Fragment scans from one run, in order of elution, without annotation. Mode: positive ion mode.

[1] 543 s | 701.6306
699.9880 / 47
699.4856 / 72
698.4799 / 9
666.6110 / 14
665.6071 / 35
402.3617 / 14
401.3598 / 47
385.3352 / 28
384.3321 / 100
355.3046 / 9

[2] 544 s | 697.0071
694.4731 / 7
693.4487 / 5
666.6100 / 6
665.6120 / 28
505.3466 / 5
401.3594 / 49
385.3336 / 8
384.3311 / 100
355.3015 / 9
337.1064 / 8

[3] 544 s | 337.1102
337.1098 / 100
335.2003 / 5
298.3152 / 17
256.2671 / 8

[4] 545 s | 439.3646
439.3633 / 100
421.3578 / 5
301.2236 / 6
233.1630 / 4
207.1778 / 3
189.1659 / 3
175.1514 / 3
149.1325 / 4
123.1178 / 4
121.1024 / 5

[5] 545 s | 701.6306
699.9866 / 67
699.4879 / 100
698.9788 / 16
698.4771 / 27
666.6071 / 15
665.6078 / 31
402.3604 / 14
401.3582 / 52
385.3366 / 32
384.3320 / 100

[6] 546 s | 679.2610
646.6448 / 10
645.6364 / 34
382.3942 / 7
381.3896 / 31
366.1450 / 23
365.1419 / 100
364.3629 / 6
338.1130 / 11
337.1102 / 45

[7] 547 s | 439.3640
439.3642 / 100
437.3474 / 7
233.1870 / 5
215.1863 / 7
189.1666 / 7
187.0759 / 5
149.0996 / 5
109.1031 / 6
107.0874 / 9

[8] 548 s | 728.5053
728.5059 / 100
725.4783 / 4
724.9773 / 5
505.3300 / 2
337.1092 / 4
157.1058 / 4
117.0902 / 3

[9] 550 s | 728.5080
728.5084 / 100
725.5270 / 1
724.9807 / 1
563.3889 / 2
447.3028 / 1
389.2566 / 2
337.1127 / 2
233.1788 / 1
117.0914 / 2

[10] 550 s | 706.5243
703.5356 / 7
385.3334 / 6
366.1435 / 17
365.1416 / 100
337.1077 / 8
175.1305 / 9
166.1272 / 7
157.1260 / 7
117.0924 / 16
108.0868 / 10

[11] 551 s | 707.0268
366.1449 / 15
365.1426 / 100
233.1804 / 10
175.1342 / 18
157.1209 / 9
117.0922 / 47
115.0770 / 11
108.0871 / 18
99.0812 / 9
87.0448 / 11

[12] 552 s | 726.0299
724.3979 / 100
723.3906 / 97
563.3840 / 69
505.3426 / 75
447.3056 / 59
389.2606 / 68
337.1079 / 80
175.1347 / 60
157.1059 / 72
117.0945 / 60

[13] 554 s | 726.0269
724.4841 / 13
723.6202 / 19
505.3448 / 12
447.2950 / 16
338.1095 / 18
337.1099 / 100
331.2070 / 13
186.1261 / 20
175.1376 / 14
117.0917 / 22

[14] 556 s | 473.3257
417.2599 / 20
363.1793 / 4
362.2017 / 26
361.1984 / 100
307.1125 / 7
306.1354 / 10
305.1350 / 54
251.0495 / 5
249.0729 / 23

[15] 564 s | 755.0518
679.4614 / 36
621.4220 / 42
563.3766 / 41
505.3390 / 50
447.2954 / 61
389.2578 / 100
337.1100 / 64
175.1338 / 51
157.1104 / 37
117.0939 / 97

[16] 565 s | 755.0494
753.4390 / 33
621.4305 / 38
563.3856 / 88
506.3394 / 34
505.3322 / 44
447.3039 / 100
337.1113 / 52
186.1288 / 54
175.1350 / 43
157.1077 / 46

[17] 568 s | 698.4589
698.4603 / 100
675.4410 / 6
401.3585 / 6
384.3345 / 11
365.1470 / 4
337.1082 / 4

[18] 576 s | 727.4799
727.4824 / 100
725.5029 / 5
704.4790 / 8
87.0428 / 5

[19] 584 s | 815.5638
815.5688 / 100
621.4277 / 3
563.3809 / 3
505.3566 / 2
337.1121 / 6
186.1268 / 2
117.0914 / 3

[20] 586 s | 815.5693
815.5681 / 100
795.5627 / 2
621.4243 / 1
563.3821 / 2
505.3385 / 2
447.2920 / 1
389.2527 / 1
337.1104 / 4
157.1047 / 1
117.0916 / 1

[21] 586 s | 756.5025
756.5003 / 100
734.5074 / 5
734.0098 / 7
87.0452 / 6

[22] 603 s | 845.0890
845.0906 / 100
843.5713 / 4
621.4225 / 3
563.3906 / 4
505.3388 / 4
447.2945 / 3
337.1146 / 4

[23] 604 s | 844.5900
844.5883 / 100
679.4532 / 4
447.2982 / 4
337.1059 / 9

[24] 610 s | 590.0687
590.0713 / 100
587.5551 / 3
447.2980 / 4
203.0980 / 4

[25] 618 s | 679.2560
677.4214 / 12
366.1428 / 19
365.1401 / 100
365.0820 / 5
338.1067 / 5
337.1094 / 40
288.8791 / 4
190.9034 / 6

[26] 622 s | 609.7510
609.7516 / 100
447.3012 / 3

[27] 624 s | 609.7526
609.7498 / 100
563.3737 / 2
481.2297 / 2
467.3108 / 2
447.2985 / 3
409.7812 / 2
389.2584 / 2
331.2117 / 2
174.0774 / 2

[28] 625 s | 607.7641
563.3754 / 44
505.3436 / 42
496.3315 / 45
447.2969 / 100
409.2755 / 40
232.1137 / 75
203.0959 / 54
175.1335 / 46
175.0752 / 63
174.0741 / 48

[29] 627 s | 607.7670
505.3303 / 57
313.2038 / 54
249.0602 / 98
232.1145 / 100
204.0938 / 69
203.0957 / 92
175.0718 / 68
174.0738 / 59
155.0807 / 62
117.0912 / 86

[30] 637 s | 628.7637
628.7642 / 100
621.4218 / 3
563.3903 / 3
505.3414 / 2
496.3282 / 2
467.8055 / 1
389.2567 / 3
380.2497 / 1
351.2291 / 2
117.0914 / 2

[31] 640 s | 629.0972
629.0985 / 100
622.4268 / 2
621.4218 / 3
563.3809 / 2
505.3297 / 2
467.3087 / 2
447.2999 / 2
409.2692 / 2
351.2260 / 2
174.0723 / 1

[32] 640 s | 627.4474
625.0419 / 27
624.3865 / 18
624.0377 / 100
505.3395 / 17
447.2952 / 14
389.2473 / 13
380.2529 / 15
371.2442 / 17
232.1159 / 17
174.0717 / 19

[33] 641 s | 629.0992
629.0972 / 100
621.4189 / 2
563.3799 / 3
447.2969 / 2
313.2045 / 2
286.8872 / 1
249.0595 / 2
233.1116 / 2
174.0726 / 2
117.0924 / 2

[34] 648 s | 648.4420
648.4438 / 100
467.3237 / 3
439.3028 / 4
438.2895 / 6
338.1133 / 6
337.1081 / 55

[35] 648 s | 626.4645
624.0389 / 28
623.3807 / 7
623.0354 / 100
622.0358 / 4
541.0146 / 9

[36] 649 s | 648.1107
648.1122 / 100
563.3853 / 3
505.3365 / 3
496.3313 / 3
467.8146 / 3
447.3007 / 5
380.2442 / 3
338.1128 / 5
337.1067 / 35
157.1040 / 3

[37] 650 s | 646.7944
621.4224 / 19
467.3053 / 33
447.2941 / 18
438.7973 / 24
409.2693 / 30
389.2552 / 19
380.7541 / 19
380.2494 / 18
337.1057 / 100
203.0956 / 26

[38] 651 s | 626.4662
624.0407 / 25
623.3783 / 8
623.0361 / 100
559.0234 / 4
541.0113 / 10

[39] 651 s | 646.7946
621.4314 / 25
563.3871 / 16
505.3391 / 29
447.2924 / 28
438.2979 / 17
409.2589 / 14
380.2521 / 13
337.1069 / 100
186.1239 / 13
117.0924 / 21

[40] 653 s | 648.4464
648.4454 / 100
621.4215 / 2
563.3792 / 2
467.8118 / 1
447.2953 / 2
438.2908 / 4
389.2528 / 2
380.2535 / 2
338.1086 / 2
337.1064 / 12

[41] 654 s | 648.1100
648.1110 / 100
621.4239 / 2
563.3829 / 3
467.3094 / 2
447.2952 / 2
438.2903 / 2
409.2692 / 2
380.2456 / 2
338.1122 / 2
337.1075 / 14

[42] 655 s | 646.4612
621.4208 / 64
563.3817 / 44
505.3366 / 58
447.2973 / 78
438.2887 / 93
409.2710 / 97
389.2528 / 69
337.1036 / 100
203.0947 / 43
117.0895 / 47

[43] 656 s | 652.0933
650.1133 / 5
649.7798 / 8
649.4480 / 19
649.1139 / 66
648.7792 / 100
648.4451 / 85
648.1075 / 5
338.1152 / 8
337.1074 / 43

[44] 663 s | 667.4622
667.4588 / 100
563.3799 / 4
467.3141 / 4
447.2974 / 9
389.2545 / 5

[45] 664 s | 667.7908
667.7927 / 100
666.2051 / 2
621.4289 / 2
496.3470 / 2
467.3110 / 5
438.2970 / 3
409.2711 / 2
389.2563 / 3
215.1465 / 2
117.0906 / 2

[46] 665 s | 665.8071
663.4611 / 69
621.4239 / 67
563.3860 / 81
496.3334 / 89
467.3179 / 90
447.2944 / 100
438.7932 / 62
438.2888 / 83
409.2723 / 64
389.2487 / 66

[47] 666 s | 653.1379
621.4160 / 7
563.3745 / 6
447.2992 / 7
338.1101 / 25
337.1071 / 100
233.1787 / 8
175.1333 / 14
137.1094 / 7
117.0910 / 9
108.0857 / 10

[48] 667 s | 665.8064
621.4176 / 93
563.3797 / 91
505.3404 / 68
496.8396 / 83
467.3082 / 88
447.2916 / 100
438.2864 / 95
409.2692 / 78
389.2491 / 95
380.2455 / 91

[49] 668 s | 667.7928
667.7916 / 100
621.4183 / 2
563.3796 / 2
496.8316 / 2
467.3080 / 2
447.2977 / 3
438.2936 / 3
389.2538 / 3
380.2493 / 2
313.1971 / 2

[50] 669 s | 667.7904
667.7906 / 100
621.4199 / 3
505.3336 / 3
496.3346 / 2
467.3113 / 2
447.2971 / 3
438.2925 / 3
409.2693 / 2
389.2527 / 2
380.2466 / 2

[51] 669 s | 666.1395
621.4221 / 77
563.3791 / 53
505.3354 / 73
467.3061 / 100
447.2945 / 73
438.7950 / 51
438.2903 / 83
409.2674 / 58
389.2524 / 74
380.2470 / 65

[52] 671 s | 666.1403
621.4239 / 100
563.3755 / 96
525.8527 / 56
505.3389 / 80
447.2947 / 66
438.2892 / 73
409.2702 / 76
389.2524 / 62
380.2501 / 76
351.2304 / 57

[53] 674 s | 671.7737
669.4449 / 6
669.1321 / 13
668.7958 / 39
668.4589 / 72
668.1252 / 100
667.7963 / 18

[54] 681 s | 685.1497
679.4616 / 79
621.4219 / 91
496.3353 / 69
467.3172 / 61
447.2931 / 68
438.2937 / 100
389.2561 / 48
380.2462 / 49
337.1068 / 60
108.0875 / 56

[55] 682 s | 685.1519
679.4673 / 100
563.3713 / 59
525.8569 / 67
505.3340 / 64
496.3323 / 87
467.3064 / 74
438.2908 / 68
409.2786 / 80
380.2488 / 68
117.0913 / 87

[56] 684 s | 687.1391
687.1387 / 100
679.4688 / 3
621.4205 / 3
563.3762 / 3
496.3324 / 4
447.2897 / 3
438.2896 / 2
409.2713 / 3
389.2523 / 3
175.1338 / 3

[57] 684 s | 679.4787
677.4215 / 13
505.3325 / 12
467.3151 / 14
447.2946 / 17
438.2845 / 16
409.2692 / 14
380.2489 / 18
366.1404 / 31
365.1387 / 100
337.1062 / 44

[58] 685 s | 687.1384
687.1381 / 100
679.4689 / 2
621.4194 / 2
563.3838 / 3
467.3152 / 4
447.2940 / 3
438.2911 / 2
409.2689 / 3
389.2504 / 3
380.2549 / 2

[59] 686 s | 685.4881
679.4604 / 73
621.4167 / 62
525.3555 / 80
505.3385 / 81
496.3335 / 84
467.3107 / 100
447.2944 / 73
438.2887 / 94
409.2648 / 93
389.2520 / 91

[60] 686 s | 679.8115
677.4125 / 17
467.3079 / 25
447.2970 / 23
438.2888 / 17
409.2750 / 32
389.2515 / 30
380.2508 / 25
366.1418 / 36
365.1383 / 100
337.1078 / 54

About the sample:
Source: Homo sapiens
MS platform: maXis
Preparation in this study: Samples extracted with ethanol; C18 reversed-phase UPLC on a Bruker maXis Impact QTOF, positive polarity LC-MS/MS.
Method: C18 RP-UPLC maXis Impact positive mode
Material: skin swab
Clinical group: healthy late preterm infant
Repository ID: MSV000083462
